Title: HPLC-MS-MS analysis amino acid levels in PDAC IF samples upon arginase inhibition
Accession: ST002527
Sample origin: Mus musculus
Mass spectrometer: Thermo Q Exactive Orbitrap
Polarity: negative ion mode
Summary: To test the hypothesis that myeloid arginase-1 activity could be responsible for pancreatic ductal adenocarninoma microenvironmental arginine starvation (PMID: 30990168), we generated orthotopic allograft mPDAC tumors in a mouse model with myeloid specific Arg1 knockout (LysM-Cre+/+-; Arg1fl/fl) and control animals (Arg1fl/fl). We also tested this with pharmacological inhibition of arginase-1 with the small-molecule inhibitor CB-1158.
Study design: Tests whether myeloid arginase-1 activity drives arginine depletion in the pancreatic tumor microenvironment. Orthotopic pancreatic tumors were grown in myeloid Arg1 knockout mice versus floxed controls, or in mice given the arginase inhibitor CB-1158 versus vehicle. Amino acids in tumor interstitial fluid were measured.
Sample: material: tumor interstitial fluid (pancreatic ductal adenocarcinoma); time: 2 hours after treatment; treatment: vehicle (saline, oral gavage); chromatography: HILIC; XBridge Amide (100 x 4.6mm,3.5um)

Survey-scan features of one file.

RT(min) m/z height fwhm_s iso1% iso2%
3.48 79.9553 2.3e5 8 - -
3.48 168.9895 1.8e5 18 - -
3.48 393.3655 1.7e5 15 - -
3.50 491.3600 7.7e5 11 - -
3.50 456.2036 6.3e5 11 - -
3.50 114.0561 5.0e5 61 - -
3.50 295.2648 3.5e5 12 - -
3.50 216.0562 2.9e5 12 - -
3.50 425.2107 2.2e5 10 - -
3.50 326.2706 1.7e5 12 - -
3.50 118.9269 9.9e4 15 - -
3.52 153.0195 7.5e5 15 - -
3.52 401.2112 6.9e5 18 33 -
3.52 343.2856 6.3e5 12 - -
3.52 385.2367 4.8e5 14 - -
3.52 341.2070 4.4e5 14 - -
3.52 363.2516 4.3e5 17 - -
3.52 399.2224 3.4e5 14 - -
3.52 75.8101 3.1e5 11 - -
3.52 465.1687 2.9e5 10 - -
3.52 279.3571 2.4e5 13 - -
3.52 375.2315 2.1e5 8 - -
3.52 158.9107 2.0e5 10 - -
3.52 70.8178 1.9e5 10 - -
3.52 151.0612 1.5e5 18 - -
3.52 220.0835 1.5e5 10 - -
3.52 179.0561 9.3e4 20 - -
3.55 379.2264 7.5e5 17 29 -
3.55 363.2101 5.8e5 14 22 41
3.55 341.2699 5.3e5 11 - -
3.55 381.2417 5.0e5 15 - -
3.55 339.2550 4.1e5 14 - -
3.55 439.2836 3.1e5 10 - -
3.55 252.0098 2.9e5 10 - -
3.55 70.3138 2.8e5 12 - -
3.55 362.2394 2.7e5 11 - -
3.55 379.2524 2.1e5 13 - -
3.55 429.1954 2.0e5 7 - -
3.55 84.4879 1.4e5 10 - -
3.57 361.2362 6.4e5 15 - -
3.57 337.2369 6.1e5 14 - -
3.57 375.2209 5.4e5 13 - -
3.57 351.2208 5.2e5 14 - -
3.57 236.0959 4.8e5 8 - -
3.57 361.0017 4.7e5 8 - -
3.57 69.8099 4.6e5 12 - -
3.57 377.2374 3.3e5 12 - -
3.57 489.2124 2.7e5 13 - -
3.57 303.3758 2.7e5 7 - -
3.57 317.2252 2.4e5 14 - -
3.57 362.9997 1.8e5 7 - -
3.57 112.9226 1.2e5 8 - -
3.57 70.0609 9.7e4 11 - -
3.59 267.1142 6.0e5 14 - -
3.59 108.9019 4.3e5 22 - -
3.59 63.8097 3.8e5 13 - -
3.59 322.2393 3.0e5 14 - -
3.59 239.1291 3.0e5 11 - -
3.59 431.2203 2.9e5 7 - -
3.59 417.2761 2.6e5 7 - -
3.59 110.8990 2.5e5 22 - -
3.59 249.1531 2.2e5 11 - -
3.59 324.2548 1.6e5 12 - -
3.62 315.2097 5.1e5 13 - -
3.62 279.1062 3.6e5 14 - -
3.62 313.2386 1.8e5 8 - -
3.62 171.1028 1.8e5 31 - -
3.62 279.4016 1.8e5 11 - -
3.62 255.2548 1.7e5 11 - -
3.62 255.3817 1.6e5 13 - -
3.62 255.3397 1.3e5 8 - -
3.62 265.2164 9.8e4 8 - -
3.64 239.2015 3.8e5 11 - -
3.64 162.0562 3.5e5 11 - -
3.64 299.2018 2.7e5 11 - -
3.64 351.1949 2.5e5 11 - -
3.64 275.2015 2.4e5 8 - -
3.64 383.2369 2.3e5 7 - -
3.64 239.0327 1.9e5 31 - -
3.64 298.2383 1.7e5 15 - -
3.64 94.9251 1.7e5 24 - -
3.64 255.1872 1.6e5 7 - -
3.64 192.0670 1.1e5 11 - -
3.64 269.0457 1.1e5 6 - -
3.64 121.9997 9.3e4 11 - -
3.64 349.2055 9.0e4 7 - -
3.66 116.9725 7.5e5 7 - -
3.66 136.8917 6.3e5 10 - -
3.66 165.0410 5.9e5 11 - -
3.66 379.2055 4.7e5 8 - -
3.66 92.9280 3.1e5 17 - -
3.66 188.0025 3.1e5 9 - -
3.66 135.8949 3.0e5 10 - -
3.66 307.2042 2.0e5 8 - -
3.66 381.2218 1.6e5 6 - -
3.66 112.0405 1.3e5 94 - -
3.66 409.0051 1.2e5 6 - -
3.66 241.0307 9.7e4 7 - -
3.69 407.0073 5.2e5 6 - -
3.69 323.2590 5.0e5 9 - -
